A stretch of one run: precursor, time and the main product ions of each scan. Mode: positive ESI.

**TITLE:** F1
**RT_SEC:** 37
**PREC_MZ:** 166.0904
M/Z          rel. int.
103.0548     100
120.0828     96
95.0489      20
105.0449     19
77.0391      18
91.0551      16
104.0564     15
93.0678      15
121.0861     10
79.0544      7

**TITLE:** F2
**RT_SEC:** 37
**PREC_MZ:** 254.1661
M/Z          rel. int.
195.1143     100
167.1170     36
196.1190     22
125.0729     17
168.1190     10
98.0580      8
194.1305     7
154.0749     5
122.0988     5
70.0607      4

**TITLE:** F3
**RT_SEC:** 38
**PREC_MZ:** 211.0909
M/Z          rel. int.
211.0878     100
168.0706     61
196.0617     44
183.0911     32
197.0682     14
169.0664     13
125.9817     12
179.0562     10
140.0546     9
182.0869     8

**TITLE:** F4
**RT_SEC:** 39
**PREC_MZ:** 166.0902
M/Z          rel. int.
103.0552     100
120.0828     79
95.0488      16
93.0708      14
77.0384      14
91.0545      12
104.0596     10
121.0853     8
105.0459     8
79.0537      7

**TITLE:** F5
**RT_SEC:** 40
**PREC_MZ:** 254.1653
M/Z          rel. int.
195.1146     100
167.1175     43
254.1624     22
196.1190     21
125.0710     16
70.0662      7
194.1256     7
98.0576      6
168.1193     6
122.0959     5

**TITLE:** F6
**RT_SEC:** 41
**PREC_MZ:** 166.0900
M/Z          rel. int.
103.0544     100
120.0823     84
91.0539      22
104.0574     21
95.0492      18
93.0684      17
105.0450     14
119.0751     10
77.0382      9
121.0881     7

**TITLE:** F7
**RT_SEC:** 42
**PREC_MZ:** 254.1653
M/Z          rel. int.
195.1140     100
167.1195     20
196.1174     15
125.0721     12
254.1620     4
98.0599      4
154.0802     3
122.0940     3
194.1262     3
165.0611     3

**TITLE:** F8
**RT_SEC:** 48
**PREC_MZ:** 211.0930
M/Z          rel. int.
168.0701     100
197.0720     33
183.0873     25
196.0663     25
182.0778     11
139.1585     9
156.9658     9
151.0885     8
179.0629     8
170.0611     8

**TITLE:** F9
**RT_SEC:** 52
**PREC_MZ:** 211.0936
M/Z          rel. int.
168.0685     100
196.0632     57
183.0871     45
193.0761     17
169.0709     15
197.0702     11
154.0724     10
170.9684     9
182.0864     8
195.1154     8

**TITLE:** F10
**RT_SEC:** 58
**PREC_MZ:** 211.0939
M/Z          rel. int.
168.0699     100
196.0643     48
183.0918     40
184.0959     16
167.0653     14
169.0751     13
195.1629     7
144.0658     7
183.1803     7
118.0480     6

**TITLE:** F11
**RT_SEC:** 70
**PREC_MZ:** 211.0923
M/Z          rel. int.
168.0701     100
196.0627     57
183.0945     28
169.0721     20
171.0767     10
142.0608     10
142.9891     9
160.1279     9
193.0760     8
195.9652     8

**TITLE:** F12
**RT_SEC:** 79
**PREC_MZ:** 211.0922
M/Z          rel. int.
168.0707     100
183.0941     34
169.0732     33
196.0605     20
181.0727     10
176.0476     10
185.0743     10
142.9966     9
154.0717     9
183.9487     9

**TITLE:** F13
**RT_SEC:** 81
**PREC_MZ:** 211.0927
M/Z          rel. int.
168.0688     100
183.0916     34
196.0655     25
169.0722     17
154.0724     12
179.0629     12
166.0700     9
126.0462     9
185.1092     9
192.0589     8

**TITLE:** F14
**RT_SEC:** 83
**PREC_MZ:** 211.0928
M/Z          rel. int.
168.0695     100
196.0621     53
183.0903     50
169.0661     41
182.0689     20
184.0902     20
193.0758     19
197.0819     12
204.0141     10
148.0792     9

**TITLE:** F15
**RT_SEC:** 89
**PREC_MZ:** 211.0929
M/Z          rel. int.
168.0675     100
196.0631     58
183.0896     43
169.0723     25
78.9871      13
184.1043     13
82.0526      13
193.0669     12
138.1301     11
156.0804     11

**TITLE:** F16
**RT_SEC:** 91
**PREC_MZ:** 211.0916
M/Z          rel. int.
168.0709     100
196.0636     74
183.0885     49
182.0836     29
169.0747     26
183.1543     24
197.0679     22
82.0469      15
110.0710     14
112.0930     14

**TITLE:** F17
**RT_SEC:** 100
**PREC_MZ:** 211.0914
M/Z          rel. int.
168.0688     100
211.0887     91
196.0622     52
183.0930     50
184.0962     13
169.0711     12
182.0793     9
83.0603      9
197.0694     8
156.0759     6

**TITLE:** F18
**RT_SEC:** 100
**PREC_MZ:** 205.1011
M/Z          rel. int.
146.0606     100
143.0736     44
118.0647     26
142.0642     24
115.0520     18
144.0860     17
159.0923     14
132.0792     14
91.0505      13
119.0683     10

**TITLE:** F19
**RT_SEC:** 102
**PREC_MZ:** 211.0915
M/Z          rel. int.
168.0673     100
183.0908     51
196.0627     46
169.0730     19
197.0623     14
184.0872     11
110.0777     9
86.1026      6
182.0759     6
193.0712     6

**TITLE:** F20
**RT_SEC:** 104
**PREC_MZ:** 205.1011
M/Z          rel. int.
118.0648     100
143.0735     87
146.0612     87
115.0544     48
144.0817     45
159.0902     29
117.0554     25
132.0784     21
170.0611     20
188.0720     14

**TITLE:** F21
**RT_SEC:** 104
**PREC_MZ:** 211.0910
M/Z          rel. int.
211.0881     100
168.0687     77
196.0633     59
183.0919     41
169.0721     10
197.0630     10
184.0892     7
181.0839     5
110.0711     4
129.0697     3

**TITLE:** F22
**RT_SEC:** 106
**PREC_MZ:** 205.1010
M/Z          rel. int.
146.0605     100
118.0662     73
143.0736     69
115.0559     45
144.0799     44
142.0640     34
147.0650     23
130.0670     22
170.0629     20
117.0588     20

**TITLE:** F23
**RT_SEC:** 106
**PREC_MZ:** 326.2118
M/Z          rel. int.
213.1259     100
98.0587      25
86.0950      18
214.1301     17
116.0675     11
167.1231     10
70.0666      10
128.0507     8
191.1060     8
168.0885     8

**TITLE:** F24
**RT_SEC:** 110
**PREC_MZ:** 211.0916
M/Z          rel. int.
211.0883     100
168.0688     97
196.0635     54
183.0913     35
169.0735     15
197.0688     9
184.0925     6
182.0799     4
181.0761     3

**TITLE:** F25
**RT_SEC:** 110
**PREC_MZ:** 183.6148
M/Z          rel. int.
110.0708     100
83.0590      15
111.0763     14
93.0462      10
84.0624      9
86.0891      7
70.0714      6
179.1308     6
80.0614      5
87.0931      5

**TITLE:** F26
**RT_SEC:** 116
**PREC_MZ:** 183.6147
M/Z          rel. int.
110.0712     100
93.0448      47
83.0635      18
156.0726     11
70.0821      9
86.0912      8
116.0688     6

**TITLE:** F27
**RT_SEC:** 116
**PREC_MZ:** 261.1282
M/Z          rel. int.
107.0501     100
136.0725     31
155.0835     24
110.0710     23
70.0608      15
113.0738     14
119.0543     12
154.0735     11
153.0692     11
122.0636     10

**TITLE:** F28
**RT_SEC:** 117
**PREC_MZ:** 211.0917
M/Z          rel. int.
196.0635     100
211.0883     83
168.0674     78
183.0911     33
110.0710     31
140.0471     16
184.1096     12
156.0809     10
197.0663     10
177.0556     10

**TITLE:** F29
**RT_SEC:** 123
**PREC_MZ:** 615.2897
M/Z          rel. int.
247.1101     100
209.0909     23
215.1367     21
386.1712     18
229.1497     17
258.1098     16
129.1042     16
368.1541     15
369.1708     15
240.1017     14

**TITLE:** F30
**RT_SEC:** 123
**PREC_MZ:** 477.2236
M/Z          rel. int.
229.1563     100
151.0604     46
237.1227     38
378.1296     33
214.0539     32
157.0974     25
150.0561     25
230.1631     18
249.0900     18
168.0635     13

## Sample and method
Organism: Pseudomonas aeruginosa
Acquired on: microTOF LC
Strain: PA14
Extract: ethyl acetate/methanol
Genotype: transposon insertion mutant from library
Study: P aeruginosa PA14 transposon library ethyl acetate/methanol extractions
